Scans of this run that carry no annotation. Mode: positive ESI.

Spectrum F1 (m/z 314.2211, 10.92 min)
{161.1317, 999} {162.1361, 153} {159.1154, 121} {137.0919, 106} {119.0872, 102} {179.1404, 101} {191.1738, 101} {111.1174, 99} {177.1302, 98} {135.1119, 88} {219.1730, 82} {237.1875, 77} {201.1649, 69} {178.1337, 66} {175.1496, 65} {121.1016, 63} {163.1087, 52} {149.0973, 51} {217.1547, 50} {137.1361, 49} {189.1709, 44} {123.1257, 39}

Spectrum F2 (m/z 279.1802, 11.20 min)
{159.1160, 999} {81.0702, 709} {121.1013, 619} {145.1018, 513} {107.0854, 487} {93.0695, 428} {149.1312, 405} {201.1641, 366} {105.0698, 331} {133.1017, 292} {131.0863, 268} {91.0541, 238} {119.0854, 210} {219.1706, 191} {69.0704, 182} {95.0848, 179} {160.1190, 128} {147.1165, 111} {146.1040, 109} {125.0952, 107} {173.1300, 107} {122.1028, 107}

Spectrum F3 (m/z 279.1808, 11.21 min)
{159.1173, 999} {121.1017, 786} {81.0698, 778} {145.1013, 664} {93.0693, 632} {107.0856, 509} {201.1631, 464} {105.0701, 447} {149.1334, 431} {95.0843, 263} {119.0862, 263} {131.0849, 249} {219.1728, 220} {91.0550, 213} {133.1004, 213} {125.0956, 181} {79.0536, 173} {173.1310, 155} {69.0681, 149} {147.1169, 136} {117.0718, 129} {160.1212, 123}

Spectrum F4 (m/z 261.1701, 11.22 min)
{81.0696, 999} {159.1180, 593} {145.1022, 447} {105.0691, 419} {219.1739, 291} {201.1611, 285} {131.0842, 258} {107.0854, 212} {173.1353, 184} {147.1209, 172} {143.0818, 154} {161.1273, 154} {93.0715, 152} {121.1022, 148} {220.1691, 137} {109.1015, 131} {117.0704, 131} {79.0534, 128} {95.0862, 116} {119.0842, 116} {149.1397, 108} {203.1820, 97}

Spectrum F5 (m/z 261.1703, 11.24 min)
{81.0691, 999} {219.1711, 667} {145.1011, 493} {159.1184, 452} {105.0701, 343} {131.0835, 327} {201.1643, 244} {147.1190, 236} {158.1096, 226} {121.0997, 211} {79.0534, 202} {95.0835, 188} {107.0843, 165} {119.0869, 160} {93.0724, 155} {173.1332, 153} {135.0805, 139} {133.0984, 136} {67.0531, 133} {163.1087, 111} {143.0921, 104} {202.1763, 100}

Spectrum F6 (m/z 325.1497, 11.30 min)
{99.0445, 999} {121.1011, 329} {149.0983, 273} {71.0474, 100} {100.0484, 59} {229.1140, 54} {201.1237, 49} {219.1386, 48} {159.1154, 45} {247.1324, 45} {122.1029, 43} {107.0443, 39} {307.1526, 36} {189.0973, 36} {79.0516, 35} {248.1294, 30}

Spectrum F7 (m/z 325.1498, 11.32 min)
{99.0446, 999} {121.1010, 505} {149.0957, 354} {71.0486, 78} {100.0550, 56} {122.1013, 54} {247.1351, 53} {149.1354, 41} {105.0681, 36} {203.1435, 32}

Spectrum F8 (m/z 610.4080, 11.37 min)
{219.1750, 999} {279.1962, 646} {261.1815, 369} {201.1622, 236} {280.1992, 204} {220.1829, 150} {262.2058, 65} {281.2214, 56} {262.1857, 55} {221.1751, 48} {261.2534, 39} {159.1397, 38}

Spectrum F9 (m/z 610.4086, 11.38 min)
{219.1730, 999} {279.1947, 605} {261.1848, 212} {280.1991, 160} {201.1642, 145} {220.1765, 137} {297.2303, 51} {202.1664, 51} {262.1887, 50} {133.1023, 39} {85.0634, 30} {177.1324, 30}

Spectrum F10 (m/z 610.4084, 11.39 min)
{219.1749, 999} {279.1946, 714} {261.1827, 301} {201.1629, 200} {280.1993, 165} {220.1765, 106} {202.1717, 80} {262.1878, 65} {85.0648, 37}

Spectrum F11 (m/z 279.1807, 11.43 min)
{159.1164, 999} {201.1627, 402} {145.1019, 398} {119.0866, 210} {219.1752, 160} {160.1228, 155} {131.0851, 146} {93.0713, 124} {105.0706, 106} {85.0660, 104} {177.1295, 97} {133.1009, 85} {161.1341, 80} {107.0882, 76} {69.0683, 76} {81.0718, 67} {202.1626, 59} {175.1437, 50} {121.1036, 49} {109.1019, 48} {173.1367, 47} {108.0906, 46}

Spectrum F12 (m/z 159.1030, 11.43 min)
{129.0688, 999} {105.0697, 866} {131.0849, 670} {130.0764, 417} {144.0928, 379} {115.0523, 342} {91.0533, 330} {117.0712, 235} {128.0598, 230} {119.0869, 212} {116.0604, 205} {143.0838, 151} {157.0956, 106} {132.0856, 105} {79.0530, 104} {142.0751, 101} {103.0512, 74} {145.0960, 64} {106.0730, 62} {65.0387, 58} {92.0598, 53} {78.0614, 50}

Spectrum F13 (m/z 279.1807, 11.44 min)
{159.1167, 999} {201.1626, 423} {145.1022, 331} {160.1184, 160} {131.0872, 132} {105.0697, 130} {219.1759, 117} {119.0860, 96} {202.1683, 89} {107.0856, 88} {121.0987, 84} {81.0694, 66} {161.1316, 64} {146.1041, 62} {135.1173, 61} {93.0679, 57} {85.0653, 57} {95.0855, 56} {133.1003, 54} {173.1353, 50} {109.0973, 46} {158.1102, 40}

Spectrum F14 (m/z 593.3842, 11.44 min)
{201.1640, 999} {159.1173, 235} {202.1665, 155} {219.1744, 142} {145.1002, 132} {85.0649, 42} {105.0698, 41} {160.1214, 36} {161.1320, 36} {237.1879, 36} {119.0854, 34}

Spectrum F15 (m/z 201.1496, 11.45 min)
{159.1166, 999} {131.0853, 693} {105.0700, 598} {144.0925, 389} {143.0856, 349} {117.0700, 341} {129.0696, 327} {145.1012, 293} {130.0771, 257} {91.0550, 200} {119.0858, 182} {157.1018, 146} {160.1211, 117} {132.0869, 93} {158.1058, 88} {81.0703, 80} {128.0611, 71} {142.0771, 65} {171.1193, 53} {67.0539, 45} {106.0712, 45} {115.0523, 43}

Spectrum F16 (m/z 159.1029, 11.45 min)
{129.0693, 999} {105.0691, 912} {130.0758, 436} {144.0937, 423} {131.0852, 387} {119.0851, 337} {91.0545, 319} {115.0538, 315} {117.0690, 209} {128.0609, 189} {106.0750, 134} {116.0613, 130} {143.0846, 129} {142.0790, 89} {103.0547, 84} {77.0375, 73} {132.0882, 60} {79.0558, 53} {120.0882, 50} {141.0679, 50} {118.0717, 49} {145.0944, 47}

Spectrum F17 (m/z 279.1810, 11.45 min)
{159.1170, 999} {201.1647, 401} {145.1016, 374} {131.0869, 168} {119.0835, 124} {105.0697, 123} {160.1191, 92} {121.1000, 85} {202.1677, 78} {161.1323, 77} {146.1023, 69} {237.1844, 62} {81.0699, 59} {173.1283, 54} {107.0852, 47} {219.1765, 45} {117.0691, 45} {93.0702, 42} {133.0985, 40} {191.1747, 38} {149.1323, 36} {147.1161, 32}

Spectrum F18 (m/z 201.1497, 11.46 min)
{159.1165, 999} {131.0855, 617} {105.0696, 485} {129.0687, 320} {144.0927, 305} {145.1016, 288} {117.0704, 275} {143.0856, 249} {91.0547, 190} {130.0772, 176} {157.1011, 150} {119.0838, 149} {160.1211, 139} {158.1087, 90} {115.0535, 85} {132.0882, 73} {79.0547, 67} {128.0636, 63} {93.0695, 59} {81.0693, 58} {142.0775, 57} {116.0593, 56}

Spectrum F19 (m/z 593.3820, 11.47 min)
{201.1636, 999} {159.1165, 234} {202.1677, 187} {145.1020, 136} {219.1752, 95} {85.0637, 47} {160.1204, 46} {237.1871, 34} {119.0869, 31}

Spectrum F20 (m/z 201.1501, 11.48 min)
{159.1162, 999} {131.0849, 657} {105.0696, 420} {145.1001, 348} {144.0925, 308} {117.0700, 290} {143.0850, 288} {129.0702, 279} {119.0844, 191} {91.0542, 173} {130.0778, 169} {157.1005, 149} {158.1073, 101} {160.1205, 101} {142.0779, 89} {115.0542, 82} {81.0697, 78} {128.0612, 77} {79.0523, 71} {132.0886, 56} {67.0535, 49} {107.0841, 44}

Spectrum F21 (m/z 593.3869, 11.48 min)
{201.1633, 999} {159.1162, 215} {202.1663, 165} {145.1008, 133} {219.1716, 111} {85.0638, 55} {119.0870, 49}

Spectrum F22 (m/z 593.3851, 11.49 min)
{201.1633, 999} {159.1165, 232} {202.1683, 137} {145.1016, 121} {219.1746, 97} {160.1204, 43} {105.0674, 36} {85.0653, 36}

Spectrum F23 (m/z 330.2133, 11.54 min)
{201.1646, 999} {159.1175, 938} {145.1009, 742} {119.0852, 280} {95.0851, 268} {105.0676, 264} {131.0867, 231} {81.0692, 225} {161.1324, 221} {133.1011, 204} {91.0523, 199} {175.1480, 191} {147.1145, 190} {202.1675, 174} {85.0634, 172} {107.0842, 170} {160.1213, 166} {219.1701, 165} {149.1305, 107} {109.0989, 105} {71.0483, 97} {121.1009, 96}

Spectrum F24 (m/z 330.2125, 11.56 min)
{201.1641, 999} {159.1161, 952} {145.1020, 893} {202.1674, 280} {131.0862, 278} {119.0852, 272} {105.0717, 225} {133.0998, 184} {121.1018, 179} {160.1174, 169} {173.1320, 166} {85.0645, 165} {161.1276, 157} {95.0853, 150} {219.1698, 142} {93.0697, 124} {107.0848, 123} {117.0687, 101} {69.0684, 100} {175.1436, 99} {147.1163, 92} {99.0449, 91}

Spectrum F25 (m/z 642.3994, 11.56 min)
{201.1635, 999} {219.1735, 183} {202.1659, 157} {330.2220, 71} {159.1168, 68} {145.1008, 34}

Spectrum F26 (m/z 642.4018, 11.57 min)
{201.1638, 999} {219.1756, 189} {202.1685, 133} {330.2275, 73} {159.1179, 70} {145.1005, 49}

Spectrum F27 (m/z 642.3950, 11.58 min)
{201.1642, 999} {219.1738, 178} {202.1679, 142} {159.1179, 91} {330.2275, 62} {145.0998, 47} {220.1794, 37}

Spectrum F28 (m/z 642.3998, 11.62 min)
{201.1641, 999} {219.1731, 185} {202.1704, 123} {159.1166, 106} {330.2207, 61} {145.1024, 42} {331.2318, 37}

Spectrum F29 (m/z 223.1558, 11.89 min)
{137.0953, 999} {119.0850, 244} {109.0994, 224} {81.0690, 206} {95.0848, 146} {93.0693, 145} {135.0786, 126} {107.0837, 124} {138.0997, 120} {121.1001, 113} {67.0561, 104} {105.0702, 93} {91.0594, 86} {77.0388, 77} {147.1163, 67} {82.0745, 61} {105.0966, 61} {95.0498, 60} {207.2086, 55} {135.1189, 54}

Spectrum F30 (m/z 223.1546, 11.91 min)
{137.0963, 999} {109.0994, 213} {119.0885, 175} {81.0697, 153} {107.0855, 146} {135.0812, 134} {138.1006, 123} {105.0679, 120} {67.0535, 112} {163.1442, 72} {135.1172, 66} {95.0870, 59} {71.0468, 57} {123.1119, 56} {109.0624, 56} {91.0557, 54} {93.0660, 45} {149.0960, 42} {208.1924, 42} {108.0885, 41} {121.1009, 40} {95.0541, 38}

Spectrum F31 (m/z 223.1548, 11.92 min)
{137.0965, 999} {119.0855, 245} {109.1016, 110} {135.0774, 103} {107.0861, 84} {138.1020, 77} {105.0699, 72} {93.0682, 67} {95.0886, 66} {121.1021, 66} {133.0979, 63} {135.1171, 55} {67.0548, 53} {69.0667, 50} {120.0903, 48} {79.0547, 47} {91.0518, 44} {109.0603, 44} {81.0702, 41} {95.0576, 39} {96.0880, 37} {97.0629, 37}

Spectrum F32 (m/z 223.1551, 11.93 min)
{137.0966, 999} {119.0858, 200} {107.0857, 110} {93.0707, 100} {135.0799, 99} {138.0986, 89} {109.0986, 88} {67.0549, 71} {95.0852, 60} {91.0547, 56} {147.1186, 56} {121.1028, 51} {81.0711, 48} {105.0688, 46} {161.1333, 39} {109.0620, 36} {125.0981, 35} {95.0482, 33} {79.0555, 32}

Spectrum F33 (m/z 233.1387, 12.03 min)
{162.1040, 999} {147.0789, 338} {205.1584, 330} {163.1118, 329} {161.0966, 238} {145.1015, 191} {97.0642, 188} {109.0626, 139} {107.0864, 138} {190.0979, 136} {93.0739, 126} {131.0853, 118} {147.1167, 115} {135.0785, 107} {117.0685, 106} {119.0860, 105} {105.0775, 102} {159.1155, 100} {215.1455, 99} {190.1358, 96} {157.0956, 92} {175.1105, 92}

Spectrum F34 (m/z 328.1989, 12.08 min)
{147.1169, 999} {205.1577, 580} {123.1149, 550} {145.1011, 360} {148.1179, 316} {187.1478, 281} {99.0442, 257} {149.1326, 230} {233.1513, 220} {223.1710, 207} {107.0845, 182} {215.1410, 125} {163.1108, 116} {135.1165, 92} {191.1440, 92} {163.1473, 88} {251.1732, 88} {150.1373, 87} {234.1495, 83} {105.0686, 82} {121.0988, 81} {191.1044, 75}

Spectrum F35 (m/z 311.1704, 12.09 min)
{147.1165, 999} {123.1166, 345} {145.1018, 280} {187.1488, 245} {105.0699, 190} {205.1582, 145} {99.0450, 144} {107.0864, 141} {149.1316, 139} {81.0698, 134} {121.1013, 130} {135.1158, 122} {148.1191, 105} {93.0696, 100} {163.1485, 97} {91.0543, 97} {173.1291, 91} {233.1571, 90} {119.0854, 87} {71.0494, 66} {124.1221, 54} {251.1641, 51}

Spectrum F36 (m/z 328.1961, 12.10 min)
{147.1170, 999} {205.1590, 398} {123.1177, 332} {187.1485, 173} {233.1534, 173} {145.1041, 138} {149.1313, 134} {148.1209, 90} {107.0854, 87} {206.1616, 86} {105.0709, 82} {163.1099, 78} {223.1690, 71} {215.1468, 69} {189.1640, 69} {81.0675, 64} {133.1010, 62} {99.0428, 58} {124.1223, 56} {121.1017, 52} {119.0862, 48} {135.1171, 45}

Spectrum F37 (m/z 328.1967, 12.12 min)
{147.1169, 999} {205.1585, 374} {123.1168, 371} {145.1015, 191} {149.1339, 155} {233.1515, 120} {187.1486, 117} {105.0700, 95} {148.1184, 92} {135.1147, 66} {81.0697, 64} {133.1010, 61} {163.1477, 60} {175.1104, 58} {215.1468, 58} {191.1409, 56} {189.1634, 55} {163.1126, 55} {191.1060, 53} {206.1619, 53} {99.0412, 47} {223.1698, 41}

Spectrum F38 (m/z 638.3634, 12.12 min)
{328.2131, 999} {311.1833, 862} {329.2190, 192} {205.1589, 189} {251.1669, 172} {312.1859, 158} {233.1512, 100} {83.0486, 65} {293.1746, 63} {330.2166, 41} {234.1502, 39} {207.1707, 39} {147.1178, 33} {252.1596, 33}

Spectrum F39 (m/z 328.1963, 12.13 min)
{147.1168, 999} {123.1165, 430} {205.1577, 384} {149.1329, 173} {145.1009, 150} {233.1521, 148} {187.1476, 116} {148.1208, 104} {105.0707, 81} {206.1618, 65} {189.1613, 63} {133.1010, 60} {107.0841, 59} {93.0704, 59} {135.1170, 57} {251.1619, 52} {99.0437, 51} {119.0848, 50} {163.1394, 49} {191.1105, 42} {83.0489, 40} {175.1109, 35}

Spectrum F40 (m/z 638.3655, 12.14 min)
{311.1856, 999} {328.2123, 979} {329.2146, 249} {312.1843, 177} {251.1665, 168} {205.1573, 145} {233.1542, 138} {83.0473, 109} {147.1190, 75} {293.1764, 60} {191.1130, 48} {207.1757, 46} {123.1154, 41} {189.1636, 35} {312.2492, 34}

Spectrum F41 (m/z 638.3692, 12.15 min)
{328.2133, 999} {311.1842, 848} {329.2141, 245} {251.1628, 223} {312.1870, 219} {205.1585, 218} {233.1544, 126} {207.1737, 89} {83.0499, 73} {293.1951, 52} {147.1162, 37} {330.2198, 33} {123.1157, 31}

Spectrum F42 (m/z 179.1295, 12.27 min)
{109.0656, 999} {97.0656, 790} {79.0526, 214} {81.0704, 149} {77.0362, 109} {91.0535, 93} {123.0796, 82} {121.0996, 81} {83.0476, 60} {95.0891, 59} {93.0676, 54}

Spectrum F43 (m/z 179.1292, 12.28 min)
{109.0642, 999} {97.0649, 942} {81.0702, 177} {79.0545, 97} {123.0771, 86} {109.0997, 76} {105.0731, 59} {110.0675, 49} {83.0487, 41} {98.0685, 32}

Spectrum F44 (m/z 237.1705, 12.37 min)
{85.0639, 999} {159.1172, 969} {161.1331, 791} {119.0862, 732} {105.0692, 620} {93.0707, 380} {121.1010, 359} {107.0844, 343} {109.0647, 343} {133.1003, 335} {135.1166, 334} {95.0854, 264} {71.0487, 247} {201.1631, 233} {109.1028, 194} {81.0667, 187} {125.0972, 144} {131.0878, 128} {91.0544, 127} {149.1321, 127} {83.0841, 116} {177.1671, 108}

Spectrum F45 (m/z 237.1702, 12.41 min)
{159.1172, 999} {85.0647, 938} {119.0849, 826} {109.0642, 695} {161.1332, 673} {105.0692, 513} {95.0854, 337} {107.0863, 301} {93.0708, 257} {121.0995, 248} {135.1172, 246} {133.1021, 233} {91.0546, 215} {81.0684, 185} {177.1614, 179} {71.0495, 175} {109.1010, 162} {79.0529, 150} {69.0689, 149} {125.0977, 147} {145.1030, 145} {201.1622, 133}

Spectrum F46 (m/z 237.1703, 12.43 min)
{159.1170, 999} {85.0646, 917} {161.1327, 878} {109.0649, 777} {119.0847, 677} {105.0700, 505} {121.1013, 426} {133.0992, 318} {107.0841, 309} {71.0477, 293} {135.1168, 285} {95.0858, 260} {93.0720, 242} {177.1636, 201} {125.0933, 186} {91.0549, 174} {175.1481, 158} {81.0697, 153} {69.0697, 148} {131.0883, 147} {111.0796, 143} {162.1356, 130}

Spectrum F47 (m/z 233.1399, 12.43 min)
{109.0646, 999} {135.0787, 176} {191.1480, 160} {107.0848, 97} {135.1213, 76} {145.0952, 75} {131.0869, 70} {91.0521, 64} {117.0681, 64} {177.1240, 58} {119.0854, 57} {111.0786, 54} {173.1240, 54} {93.0712, 54} {121.1011, 50} {161.0951, 49} {191.1071, 49} {174.1350, 48} {173.0923, 46} {149.0934, 45} {159.1155, 42} {171.1142, 41}

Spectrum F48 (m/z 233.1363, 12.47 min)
{109.0647, 999} {135.0810, 164} {177.1224, 132} {95.0855, 106} {133.0985, 98} {111.0829, 79} {95.0479, 68} {149.0954, 66} {173.1297, 66} {119.0844, 60} {121.1060, 60} {191.1420, 60} {93.0710, 59} {218.1393, 56} {107.0949, 51} {131.0818, 51} {147.1221, 51} {161.0954, 49} {205.1528, 46} {67.0529, 45} {173.1051, 43} {71.0491, 41}

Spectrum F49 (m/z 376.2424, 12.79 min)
{209.1246, 999} {302.1972, 775} {292.2054, 497} {303.1816, 371} {293.1781, 300} {358.2550, 289}

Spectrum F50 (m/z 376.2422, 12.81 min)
{302.1863, 999} {293.1834, 708} {292.2067, 459} {209.1340, 346} {275.1825, 194} {358.2450, 141} {294.1951, 126} {303.1993, 118} {359.2472, 89} {210.1357, 79} {151.0823, 70} {179.1056, 70} {344.2704, 69} {274.1806, 65} {218.1296, 62}

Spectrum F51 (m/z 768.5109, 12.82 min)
{376.2559, 999} {393.2885, 580} {377.2585, 254} {394.2859, 147} {596.2925, 61} {376.3778, 51} {378.2649, 44} {395.3159, 39}

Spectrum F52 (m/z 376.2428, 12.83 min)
{302.1841, 999} {292.2046, 658} {293.1873, 583} {209.1306, 279} {303.1912, 201} {358.2537, 141} {294.1932, 117} {208.1432, 94} {304.1898, 68} {275.1779, 67} {125.0688, 61} {359.2521, 61} {210.1253, 58} {219.1123, 57} {210.1611, 50} {274.1817, 46} {191.1095, 39} {126.0672, 38} {57.0722, 37} {274.2210, 36} {258.9527, 35}

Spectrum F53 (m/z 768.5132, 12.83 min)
{376.2564, 999} {393.2841, 792} {377.2666, 235} {394.2906, 212} {378.2673, 37} {395.2686, 30}

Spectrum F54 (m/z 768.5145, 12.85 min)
{376.2577, 999} {393.2833, 762} {377.2635, 210} {394.2834, 169} {395.2894, 38} {378.2771, 35}

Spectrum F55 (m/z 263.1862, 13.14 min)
{147.1172, 999} {203.1798, 821} {81.0692, 795} {119.0847, 712} {105.0686, 630} {95.0850, 509} {133.1005, 403} {93.0691, 329} {121.1022, 327} {161.1303, 286} {204.1819, 279} {123.1135, 231} {109.1003, 217} {107.0836, 210} {134.1059, 155} {160.1210, 144} {145.1027, 128} {106.0693, 115} {67.0536, 111} {148.1187, 111} {91.0548, 109} {135.1151, 90}

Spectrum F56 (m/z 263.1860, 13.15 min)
{147.1170, 999} {203.1788, 627} {81.0705, 519} {105.0696, 466} {133.1007, 460} {119.0860, 435} {95.0862, 430} {161.1322, 340} {109.1011, 287} {121.1016, 226} {107.0852, 221} {123.1156, 210} {93.0710, 169} {160.1233, 131} {148.1213, 128} {145.1011, 108} {204.1857, 105} {135.1167, 104} {91.0538, 86} {69.0702, 86} {83.0870, 79} {67.0523, 58}

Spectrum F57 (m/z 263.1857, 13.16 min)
{147.1170, 999} {203.1785, 671} {81.0696, 570} {105.0702, 505} {119.0860, 403} {133.1011, 369} {161.1320, 311} {95.0859, 303} {109.1016, 200} {121.1017, 192} {93.0705, 148} {107.0857, 140} {123.1177, 134} {148.1202, 134} {69.0697, 127} {135.1165, 109} {204.1799, 108} {160.1225, 101} {83.0855, 84} {91.0532, 67} {79.0535, 61} {145.0998, 51}

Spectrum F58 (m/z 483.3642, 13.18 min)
{203.1793, 999} {147.1159, 362} {133.0995, 185} {95.0858, 125} {221.1906, 120} {123.1177, 120} {161.1333, 105} {109.1016, 102} {189.1654, 99} {204.1829, 91} {105.0707, 89} {201.1653, 82} {121.1005, 74} {405.3497, 72} {119.0873, 68} {175.1500, 66} {423.3693, 60} {81.0687, 57} {149.1326, 56} {229.1989, 55} {107.0877, 51} {69.0687, 51}

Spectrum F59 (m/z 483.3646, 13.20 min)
{203.1789, 999} {147.1165, 263} {123.1155, 167} {204.1829, 160} {133.1013, 155} {95.0867, 139} {189.1627, 135} {161.1328, 112} {405.3505, 100} {81.0694, 97} {119.0862, 94} {423.3589, 93} {105.0696, 88} {135.1178, 80} {121.1016, 80} {109.1013, 79} {221.1909, 67} {175.1496, 67} {229.1969, 61} {149.1327, 59} {139.1120, 56} {201.1647, 48}

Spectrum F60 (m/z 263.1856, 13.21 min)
{147.1170, 999} {203.1795, 643} {81.0694, 509} {105.0698, 491} {133.1011, 408} {119.0855, 386} {95.0855, 330} {161.1322, 330} {109.1011, 203} {121.1012, 186} {107.0854, 176} {93.0700, 134} {69.0699, 134} {123.1173, 133} {135.1164, 105} {148.1206, 104} {160.1239, 100} {204.1832, 100} {91.0545, 88} {83.0851, 71} {79.0539, 63} {145.1011, 58}

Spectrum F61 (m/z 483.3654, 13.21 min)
{203.1783, 999} {147.1162, 303} {189.1649, 165} {123.1169, 160} {161.1302, 137} {221.1893, 128} {204.1807, 128} {119.0846, 126} {133.0986, 123} {95.0862, 116} {81.0690, 110} {121.1003, 105} {109.1015, 101} {423.3657, 93} {107.0878, 82} {405.3489, 80} {175.1511, 77} {105.0697, 76} {149.1293, 72} {201.1657, 60} {145.0995, 56} {139.1120, 54}

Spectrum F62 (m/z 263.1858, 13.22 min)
{147.1166, 999} {203.1791, 689} {105.0698, 495} {81.0695, 480} {133.1008, 402} {119.0852, 402} {95.0859, 346} {161.1317, 341} {109.1009, 228} {121.1009, 182} {107.0853, 171} {93.0699, 143} {69.0692, 136} {123.1167, 124} {148.1207, 120} {135.1162, 100} {160.1243, 91} {204.1810, 91} {83.0852, 80} {91.0546, 72} {221.1902, 61} {79.0538, 56}

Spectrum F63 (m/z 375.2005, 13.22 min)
{95.0498, 999} {83.0499, 732} {201.1274, 577} {315.1915, 301} {191.1418, 210} {119.0878, 171} {113.0941, 162} {67.0545, 148} {202.1307, 145} {121.1001, 144} {302.1839, 141} {297.1861, 139} {133.1010, 132} {233.1534, 120} {173.1337, 114} {175.1473, 113} {316.1980, 90} {203.1498, 89} {192.1451, 87} {271.1673, 85} {174.0983, 81} {173.0958, 79}

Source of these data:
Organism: Eremophila delisseri
Mass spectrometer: micrOTOF-Q II
Study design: Leaf extracts of 291 species and subspecies of the plant tribe Myoporeae, mainly Eremophila, were profiled by untargeted LC-MS/MS to build a molecular network of chemical diversity. Samples are grouped by phylogenetic clade, leaf traits, pollination, distribution and traditional use. Pooled QC samples are included.
This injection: material: leaf extract; setting: eremean; phylogenetic clade: h3
Project: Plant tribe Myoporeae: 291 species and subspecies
